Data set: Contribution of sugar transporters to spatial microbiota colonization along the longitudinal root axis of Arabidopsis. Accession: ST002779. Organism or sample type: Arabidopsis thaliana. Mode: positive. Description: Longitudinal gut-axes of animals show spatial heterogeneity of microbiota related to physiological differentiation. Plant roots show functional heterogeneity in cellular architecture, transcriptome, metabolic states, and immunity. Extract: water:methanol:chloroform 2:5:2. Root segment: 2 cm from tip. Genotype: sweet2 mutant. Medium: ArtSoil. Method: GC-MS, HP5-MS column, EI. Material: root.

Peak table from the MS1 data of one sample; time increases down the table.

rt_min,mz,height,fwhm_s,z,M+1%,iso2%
7.73,82.0,2.5e3,2,-,-,-
7.73,128.0,2.4e3,3,-,-,-
7.73,111.0,1.8e3,2,-,-,-
7.73,140.2,3.2e3,2,-,-,-
7.73,68.1,2.1e3,3,-,-,-
7.77,89.0,2.9e3,2,-,-,-
7.78,139.0,3.4e3,2,-,-,-
7.80,82.0,2.0e3,2,-,-,-
7.80,112.1,9.0e3,2,-,-,-
7.80,181.0,7.2e3,2,1,12,-
7.82,169.1,1.6e3,2,-,-,-
7.86,141.1,2.1e3,2,-,-,-
7.86,89.0,2.3e3,2,-,-,-
7.89,113.0,3.7e3,2,-,-,-
7.89,99.1,3.1e3,3,-,-,-
7.89,71.1,1.4e4,2,-,-,-
7.89,98.1,5.0e3,1,-,-,-
7.89,112.1,3.3e3,2,-,-,-
7.91,95.0,3.0e3,4,-,-,-
7.92,143.0,4.3e3,2,-,-,-
7.92,285.1,1.2e4,1,1,16,6
7.92,118.0,7.0e3,2,-,-,-
7.92,91.0,6.3e3,2,-,-,-
7.92,116.0,5.2e3,2,-,-,-
7.92,108.0,4.5e3,2,-,-,-
7.92,198.0,2.5e3,1,-,-,-
7.92,109.0,2.4e3,1,-,-,-
7.92,61.0,2.4e3,2,-,-,-
7.92,200.0,2.3e3,2,-,-,-
7.92,232.0,1.9e3,1,-,-,-
7.92,120.0,1.6e3,2,-,-,-
7.92,121.0,1.6e3,2,-,-,-
7.92,195.0,2.3e3,1,1,17,-
7.93,132.0,7.6e3,2,-,-,-
7.93,83.1,4.2e3,2,-,-,-
7.93,145.0,1.9e3,2,-,-,-
7.93,117.0,1.1e4,2,-,-,-
7.93,215.1,8.7e3,1,1,17,-
7.96,369.1,8.4e3,1,1,37,26
7.96,265.0,2.5e3,1,1,30,-
7.96,248.9,2.0e3,1,1,20,-
7.97,156.0,8.4e3,2,1,15,7
7.98,71.1,1.4e4,2,-,-,-
7.98,85.1,1.0e4,1,-,-,-
7.98,70.1,6.8e3,2,-,-,-
7.98,141.1,4.1e3,1,-,-,-
7.98,99.1,3.2e3,2,-,-,-
7.98,140.1,2.5e3,2,-,-,-
7.99,86.0,3.3e3,2,-,-,-
7.99,112.0,1.8e3,2,-,-,-
7.99,100.0,5.3e3,2,-,-,-
7.99,128.0,2.1e3,2,-,-,-
7.99,246.1,2.1e3,1,-,-,-
8.03,169.0,1.2e4,2,1,19,9
8.03,193.0,5.4e3,2,1,23,8
8.04,105.0,6.2e3,2,-,-,-
8.04,133.0,1.2e4,2,-,-,-
8.07,169.0,9.3e3,2,1,15,-
8.08,227.1,5.2e3,1,1,23,12
8.09,217.0,2.3e3,2,-,-,-
8.10,210.9,2.4e3,2,-,-,-
8.11,159.0,1.8e3,2,1,21,15
8.12,111.0,1.6e3,2,-,-,-
8.14,180.0,5.0e3,2,-,-,-
8.14,379.0,4.0e3,1,1,20,-
8.14,223.9,1.6e3,1,1,24,-
8.15,322.0,1.9e3,1,1,22,-
8.16,207.9,2.4e3,2,-,-,-
8.16,207.0,9.1e3,2,-,-,-
8.16,265.0,6.9e3,2,1,31,30
8.16,248.9,3.7e3,2,1,29,-
8.16,250.9,1.7e3,2,1,27,-
8.17,157.0,2.5e3,2,-,-,-
8.17,99.0,1.5e4,2,-,-,-
8.17,146.1,1.2e4,1,-,-,-
8.17,74.0,1.1e4,3,-,-,-
8.17,132.0,6.7e3,2,-,-,-
8.17,87.1,6.2e3,2,-,-,-
8.17,204.1,4.2e3,2,-,-,-
8.17,114.0,2.4e3,2,-,-,-
8.17,155.0,2.3e3,2,-,-,-
8.18,100.0,7.4e3,2,-,-,-
8.18,186.0,4.9e3,2,1,22,27
8.19,174.1,1.0e4,2,-,-,-
8.19,86.0,3.0e3,3,-,-,-
8.20,96.0,2.1e3,2,-,-,-
8.20,209.0,1.9e3,2,1,21,16
8.23,141.1,2.7e3,2,-,-,-
8.25,144.0,2.3e3,2,-,-,-
8.26,248.0,3.4e3,2,1,27,16
8.27,106.0,1.1e4,2,-,-,-
8.27,103.0,1.1e4,2,-,-,-
8.27,101.0,7.2e3,2,-,-,-
8.27,191.1,5.9e3,2,1,16,-
8.27,88.0,3.5e3,2,-,-,-
8.27,61.0,2.6e3,2,-,-,-
8.27,102.0,2.1e3,4,-,-,-
8.27,90.0,1.6e3,2,-,-,-
8.28,89.0,3.5e3,2,-,-,-
8.28,145.0,3.3e3,2,-,-,-
8.28,205.0,2.7e3,1,1,16,-
8.28,100.0,6.1e3,4,-,-,-
8.28,95.0,1.9e3,2,-,-,-
8.28,217.0,1.6e3,2,-,-,-
8.31,98.0,3.1e3,3,-,-,-
8.32,181.0,2.9e3,2,-,-,-
8.32,228.0,2.0e3,2,-,-,-
8.32,193.0,1.7e3,1,-,-,-
8.32,231.0,1.6e3,2,-,-,-
8.32,194.0,4.5e3,1,-,-,-
8.32,112.1,2.4e3,2,-,-,-
8.32,89.8,1.7e3,2,-,-,-
8.33,336.0,1.0e4,1,1,23,11
8.33,241.0,5.5e3,1,-,-,-
8.33,242.0,3.2e3,1,-,-,-
8.33,227.0,2.9e3,2,-,-,-
8.33,211.0,2.4e3,2,1,21,-
8.33,225.0,1.7e3,2,-,-,-
8.35,113.1,4.2e3,2,-,-,-
8.36,144.0,1.8e3,2,-,-,-
8.37,217.0,3.5e3,2,1,23,12
8.39,140.1,2.0e3,2,-,-,-
8.42,119.1,1.1e4,2,1,15,-
8.42,102.0,2.1e3,2,-,-,-
8.42,80.0,1.4e4,2,-,-,-
8.42,115.0,1.4e4,2,-,-,-
8.42,105.1,1.1e4,2,-,-,-
8.42,128.0,8.1e3,2,-,-,-
8.42,64.1,7.8e3,2,-,-,-
8.42,159.1,7.4e3,2,-,-,-
8.42,145.1,5.1e3,2,-,-,-
8.42,104.0,2.4e3,2,-,-,-
8.42,160.1,2.3e3,2,-,-,-
8.44,113.1,4.4e3,3,-,-,-
8.44,116.0,6.2e3,3,-,-,-
8.45,97.0,3.0e3,3,-,-,-
8.45,140.1,1.8e3,2,-,-,-
8.45,99.1,6.8e3,2,-,-,-
8.45,141.1,5.2e3,2,-,-,-
8.45,84.1,6.3e3,2,-,-,-
8.45,155.1,3.5e3,2,-,-,-
8.45,112.0,1.7e3,3,-,-,-
8.46,132.0,1.1e4,2,-,-,-
8.46,129.0,6.6e3,2,-,-,-
8.46,145.0,4.2e3,1,-,-,-
8.46,67.0,2.8e3,5,-,-,-
8.46,157.0,2.0e3,2,-,-,-
8.48,228.0,7.0e3,1,1,22,11
8.49,125.0,2.5e3,2,-,-,-
8.49,98.0,3.1e3,2,-,-,-
8.49,211.1,2.8e3,2,1,26,8
8.50,171.0,3.9e3,2,1,18,-
8.51,186.0,2.9e3,2,-,-,-
8.57,262.1,9.6e3,1,1,27,14
8.57,114.1,5.3e3,1,-,-,-
8.57,188.0,3.0e3,2,-,-,-
8.57,115.9,2.1e3,2,-,-,-
8.57,133.0,1.4e4,2,-,-,-
8.57,172.0,4.4e3,1,-,-,-
8.57,158.0,1.9e3,1,-,-,-
8.57,190.0,1.5e3,2,-,-,-
8.57,87.0,4.5e3,2,-,-,-
8.57,144.0,2.4e3,2,-,-,-
8.57,259.0,5.5e3,1,1,20,20
8.57,128.0,2.7e3,2,-,-,-
8.58,189.0,2.7e3,2,-,-,-
8.58,180.0,3.0e3,2,-,-,-
8.61,201.1,1.7e3,2,-,-,-
8.62,232.1,2.1e3,1,1,28,-
8.64,155.1,5.8e3,2,-,-,-
8.64,83.0,4.3e3,2,-,-,-
8.64,98.0,3.6e3,2,-,-,-
8.64,68.0,2.0e3,1,-,-,-
8.64,99.1,9.9e3,2,-,-,-
8.64,84.1,9.8e3,2,-,-,-
8.64,173.1,4.9e3,2,-,-,-
8.64,128.1,4.4e3,2,-,-,-
8.64,156.1,4.3e3,2,-,-,-
8.64,112.0,3.7e3,2,-,-,-
8.64,82.0,2.0e3,3,-,-,-
8.64,111.0,1.9e3,3,-,-,-
8.64,141.0,1.6e3,2,-,-,-
8.64,113.1,1.1e4,2,-,-,-
8.64,70.0,1.1e4,3,-,-,-
8.65,97.0,3.3e3,3,-,-,-
8.65,169.0,3.2e3,3,-,-,-
8.65,81.0,1.6e3,4,-,-,-
8.65,204.1,1.5e4,2,-,-,-
8.65,129.0,9.6e3,2,-,-,-
8.65,373.1,8.4e3,2,1,34,22
8.65,219.1,8.4e3,1,-,-,-
8.65,217.1,5.0e3,1,-,-,-
8.65,293.1,3.4e3,2,1,32,-
8.65,96.0,3.1e3,3,-,-,-
8.65,174.0,1.6e3,2,-,-,-
8.65,89.0,1.3e4,2,-,-,-
8.65,118.0,1.2e4,2,-,-,-
8.65,175.0,1.1e4,2,-,-,-
8.65,203.0,1.1e4,2,-,-,-
8.65,297.1,8.5e3,2,-,-,-
8.65,287.0,7.3e3,2,1,13,6
8.65,101.0,6.8e3,2,-,-,-
8.65,102.0,6.3e3,2,-,-,-
8.65,164.0,5.2e3,2,-,-,-
8.65,106.0,4.7e3,2,-,-,-
8.65,89.8,4.7e3,2,-,-,-
8.65,138.9,4.5e3,2,-,-,-
8.65,241.0,4.2e3,2,1,15,-
8.65,220.1,3.5e3,2,-,-,-
8.65,296.2,2.5e3,2,-,-,-
8.65,93.0,2.5e3,3,-,-,-
8.65,114.0,1.9e3,3,-,-,-
8.65,215.0,1.7e3,2,1,23,-
8.66,178.0,1.5e4,2,-,-,-
8.66,239.0,1.4e4,2,1,22,-
8.66,120.0,1.3e4,2,-,-,-
8.66,116.0,1.2e4,2,-,-,-
8.66,145.0,1.2e4,2,-,-,-
8.66,104.0,1.1e4,2,-,-,-
8.66,176.0,8.7e3,2,-,-,-
8.66,161.0,7.7e3,2,-,-,-
8.66,91.0,6.8e3,2,-,-,-
8.66,387.2,6.3e3,1,1,31,18
8.66,237.0,4.6e3,2,1,28,-
8.66,143.0,3.6e3,2,-,-,-
8.66,88.0,3.2e3,2,-,-,-
8.66,109.0,3.1e3,2,-,-,-
8.66,311.1,2.5e3,1,-,-,-
8.66,295.0,2.3e3,2,-,-,-
8.66,92.0,1.9e3,2,-,-,-
8.66,95.0,1.8e3,3,-,-,-
8.66,359.0,1.7e3,2,-,-,-
8.66,224.1,5.8e3,1,-,-,-
8.66,252.0,3.1e3,2,-,-,-
8.66,162.0,2.1e3,2,-,-,-
8.66,281.0,2.0e3,2,-,-,-
8.67,280.0,1.6e3,2,-,-,-
8.70,254.1,3.0e3,2,-,-,-
8.70,224.0,4.7e3,1,-,-,-
8.70,238.0,2.8e3,2,-,-,-
8.71,217.1,2.4e3,2,-,-,-
8.71,286.0,4.1e3,2,1,28,13
8.71,144.0,2.1e3,2,-,-,-
8.73,101.0,3.1e3,2,-,-,-
8.73,85.1,9.4e3,2,-,-,-
8.73,173.0,5.9e3,2,1,16,-
8.73,129.1,3.3e3,2,-,-,-
8.73,116.0,2.6e3,2,-,-,-
8.73,99.1,2.9e3,2,-,-,-
8.75,137.0,3.7e3,2,1,15,24
8.75,164.9,2.1e3,2,-,-,-
8.75,181.0,1.4e4,2,1,11,-
8.75,155.0,1.0e4,2,-,-,-
8.75,162.9,4.4e3,2,1,13,-
8.75,171.0,3.3e3,2,-,-,-
8.77,198.0,4.0e3,1,-,-,-
8.78,211.1,6.0e3,2,1,23,10
8.78,68.0,2.9e3,2,-,-,-
8.78,112.1,1.7e3,2,-,-,-
8.78,265.0,2.3e3,2,1,21,-
8.79,183.0,1.4e4,1,-,-,-
8.80,341.0,2.7e3,1,1,30,23
8.81,231.0,4.0e3,1,1,27,15
8.83,136.0,9.7e3,1,1,14,5
8.83,106.0,7.3e3,2,-,-,-
8.86,218.1,6.1e3,1,-,-,-
8.86,219.1,3.5e3,1,-,-,-
8.86,129.0,1.7e3,2,-,-,-
8.87,117.0,5.5e3,2,-,-,-
8.87,210.9,1.9e3,2,1,24,12
8.87,100.0,3.8e3,2,-,-,-
8.88,85.1,8.6e3,4,-,-,-
8.91,143.0,2.6e3,2,-,-,-
8.91,142.1,1.2e4,1,-,-,-
8.92,341.0,2.4e3,1,1,35,-
8.93,156.1,2.7e3,2,-,-,-
8.94,85.1,8.8e3,2,-,-,-
8.94,84.1,3.7e3,2,-,-,-
8.94,141.0,2.1e3,2,-,-,-
8.94,99.0,2.1e3,2,-,-,-
8.94,83.0,1.9e3,2,-,-,-
8.94,155.1,1.6e3,2,-,-,-
9.00,203.1,1.9e3,1,-,-,-
9.00,117.0,8.1e3,2,-,-,-
9.01,112.0,4.2e3,1,-,-,-
9.01,256.0,3.6e3,1,1,19,9
9.01,162.0,2.9e3,1,-,-,-
9.02,86.0,7.1e3,2,-,-,-
9.02,100.0,4.5e3,2,-,-,-
9.02,276.1,4.0e3,1,-,-,-
9.02,277.0,1.6e3,2,-,-,-
9.02,250.0,1.7e3,2,-,-,-
9.03,248.1,1.3e4,2,-,-,-
9.03,249.1,5.2e3,2,-,-,-
9.03,101.0,2.0e3,4,-,-,-
9.03,133.0,9.2e3,2,-,-,-
9.03,83.0,1.8e3,4,-,-,-
9.03,172.0,1.2e4,2,-,-,-
9.03,129.0,7.6e3,2,-,-,-
9.03,173.0,7.3e3,2,-,-,-
9.03,116.0,4.9e3,2,-,-,-
9.03,61.0,2.7e3,2,-,-,-
9.03,145.0,2.2e3,2,-,-,-
9.03,262.0,1.9e3,1,-,-,-
9.04,218.1,3.4e3,2,-,-,-
9.04,111.0,2.4e3,2,-,-,-
9.04,183.0,5.3e3,2,-,-,-
9.04,217.0,2.1e3,4,-,-,-
9.04,109.0,1.9e3,2,-,-,-
9.04,156.1,2.6e3,2,-,-,-
9.08,98.1,2.0e3,2,-,-,-
9.08,81.0,1.7e3,5,-,-,-
9.09,191.0,2.3e3,2,-,-,-
9.09,431.1,1.3e4,1,1,37,13
9.09,207.0,5.4e3,2,1,24,18
9.09,310.9,2.6e3,1,1,28,25
9.09,266.9,1.8e3,2,-,-,-
9.09,192.9,1.7e3,1,-,-,-
9.10,250.9,2.1e3,2,-,-,-
9.11,116.0,3.8e3,1,-,-,-
9.11,240.0,2.5e3,1,1,23,-
9.11,144.0,1.6e3,1,-,-,-
9.13,111.0,1.9e3,2,-,-,-
9.14,99.1,4.8e3,2,-,-,-
9.14,70.1,4.5e3,2,-,-,-
9.14,155.1,3.3e3,2,-,-,-
9.14,169.1,2.4e3,1,-,-,-
9.14,203.0,2.1e3,1,-,-,-
9.14,112.1,2.1e3,2,-,-,-
9.14,85.1,1.5e4,2,-,-,-
9.14,113.1,6.6e3,2,1,15,-
9.14,84.1,4.6e3,2,-,-,-
9.14,83.0,2.7e3,2,-,-,-
9.14,254.1,2.6e3,2,1,25,13
9.16,180.0,2.7e3,1,-,-,-
9.16,136.0,1.6e3,4,-,-,-
9.17,215.0,1.8e3,1,1,25,-
9.17,217.0,1.6e3,2,-,-,-
9.22,183.0,2.0e3,2,-,-,-
9.22,221.0,1.9e3,2,-,-,-
9.24,85.1,4.7e3,4,-,-,-
9.26,129.0,2.3e3,2,-,-,-
9.27,100.0,6.5e3,2,-,-,-
9.27,202.0,4.0e3,1,-,-,-
9.27,144.0,1.5e3,2,-,-,-
9.27,186.0,3.4e3,2,1,18,-
9.27,200.0,2.0e3,1,-,-,-
9.27,218.0,1.7e3,2,-,-,-
9.28,205.1,1.3e4,1,1,22,-
9.28,133.0,1.1e4,2,-,-,-
9.28,102.0,9.2e3,2,-,-,-
9.28,307.1,7.1e3,1,-,-,-
9.28,217.0,3.8e3,2,-,-,-
9.28,175.0,3.7e3,2,-,-,-
9.28,117.0,1.1e4,2,-,-,-
9.28,308.1,2.6e3,1,-,-,-
9.29,183.0,1.8e3,2,-,-,-
9.29,219.0,1.5e3,1,-,-,-
9.29,101.0,5.8e3,2,-,-,-
9.29,116.0,4.4e3,2,-,-,-
9.29,119.0,2.5e3,3,-,-,-
9.30,89.0,1.8e3,4,-,-,-
9.30,222.0,2.6e3,1,-,-,-
9.30,341.0,2.0e3,1,-,-,-
9.30,95.0,1.6e3,2,-,-,-
9.32,86.0,2.5e3,2,-,-,-
9.33,285.1,5.0e3,2,1,24,9
9.33,174.0,3.0e3,1,-,-,-
9.35,241.1,7.7e3,2,1,27,8
9.35,99.0,4.4e3,1,-,-,-
9.35,256.1,4.2e3,2,1,30,-
9.35,255.1,4.1e3,2,-,-,-
9.35,113.0,3.0e3,2,-,-,-
9.37,143.0,4.7e3,2,1,17,-
9.41,170.0,1.6e3,2,-,-,-
9.42,103.0,5.5e3,2,-,-,-
9.42,205.0,1.8e3,1,1,20,-
9.42,191.0,1.7e3,2,-,-,-
9.45,221.1,1.1e4,2,1,24,16
9.45,281.0,6.1e3,2,1,27,26
9.45,355.1,5.7e3,2,-,-,-
9.45,266.9,4.7e3,2,-,-,-
9.45,443.1,4.3e3,2,1,46,-
9.45,356.0,2.3e3,2,-,-,-
9.46,268.0,1.7e3,2,-,-,-
9.46,217.1,3.2e3,1,1,25,13
9.46,213.0,2.1e3,2,1,20,-
9.48,225.1,2.0e3,2,1,19,-
9.50,119.0,3.0e3,2,-,-,-
9.51,132.0,1.5e4,2,-,-,-
9.51,187.1,3.2e3,1,1,17,22
9.51,61.0,2.4e3,2,-,-,-
9.51,185.0,2.4e3,2,-,-,-
9.51,81.1,8.2e3,2,-,-,-
9.51,171.1,3.8e3,2,-,-,-
9.51,143.0,2.4e3,2,-,-,-
9.51,105.0,2.4e3,4,-,-,-
9.51,141.1,2.3e3,2,-,-,-
9.51,95.1,1.5e4,2,-,-,-
9.51,96.1,1.4e4,1,-,-,-
